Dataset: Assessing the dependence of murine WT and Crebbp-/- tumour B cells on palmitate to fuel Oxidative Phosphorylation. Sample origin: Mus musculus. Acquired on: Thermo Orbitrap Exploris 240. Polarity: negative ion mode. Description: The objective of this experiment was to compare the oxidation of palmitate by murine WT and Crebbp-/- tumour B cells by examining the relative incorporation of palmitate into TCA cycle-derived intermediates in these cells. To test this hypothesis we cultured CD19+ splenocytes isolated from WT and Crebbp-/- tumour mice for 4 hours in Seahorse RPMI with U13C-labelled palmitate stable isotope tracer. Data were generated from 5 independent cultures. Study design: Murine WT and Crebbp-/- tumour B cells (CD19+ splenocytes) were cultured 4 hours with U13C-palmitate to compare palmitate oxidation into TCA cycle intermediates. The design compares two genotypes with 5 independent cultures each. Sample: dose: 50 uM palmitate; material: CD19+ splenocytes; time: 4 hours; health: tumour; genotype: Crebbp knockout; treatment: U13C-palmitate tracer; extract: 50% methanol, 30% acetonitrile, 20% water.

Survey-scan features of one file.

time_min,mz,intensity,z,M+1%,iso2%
8.51,154.012,1.9e5,-,-,-
8.51,165.058,1.0e5,-,-,-
8.51,172.010,6.2e4,-,-,-
8.51,305.022,5.1e4,-,-,-
8.51,311.038,5.0e4,-,-,-
8.51,155.016,4.6e4,-,-,-
8.51,189.994,4.3e4,-,-,-
8.53,187.988,1.2e5,-,-,-
8.53,194.005,8.6e4,-,-,-
8.53,300.049,6.3e4,-,-,-
8.53,309.032,5.0e4,-,-,-
8.53,367.107,4.6e4,-,-,-
8.53,340.088,4.0e4,-,-,-
8.54,334.126,4.2e5,1,17,-
8.54,194.906,3.8e5,-,-,-
8.54,103.999,2.6e5,-,-,-
8.54,365.100,1.1e5,-,-,-
8.54,156.019,8.2e4,-,-,-
8.54,548.166,4.6e4,-,-,-
8.57,116.929,6.7e5,-,-,-
8.57,180.952,4.0e4,-,-,-
8.57,227.980,3.8e4,-,-,-
8.59,159.030,3.8e4,-,-,-
8.60,106.041,1.5e5,-,-,-
8.60,383.973,6.1e4,-,-,-
8.60,173.009,4.6e4,-,-,-
8.60,366.103,4.3e4,-,-,-
8.62,305.995,1.1e5,-,-,-
8.62,104.035,8.5e4,-,-,-
8.64,165.058,8.6e4,-,-,-
8.64,261.029,7.8e4,-,-,-
8.65,96.977,1.5e5,-,-,-
8.65,171.006,1.1e5,-,-,-
8.65,276.932,8.2e4,-,-,-
8.65,154.062,5.2e4,-,-,-
8.65,298.914,4.5e4,-,-,-
8.65,164.035,4.0e4,-,-,-
8.67,487.100,1.1e5,-,-,-
8.68,95.980,2.0e5,-,-,-
8.68,258.921,6.0e4,-,-,-
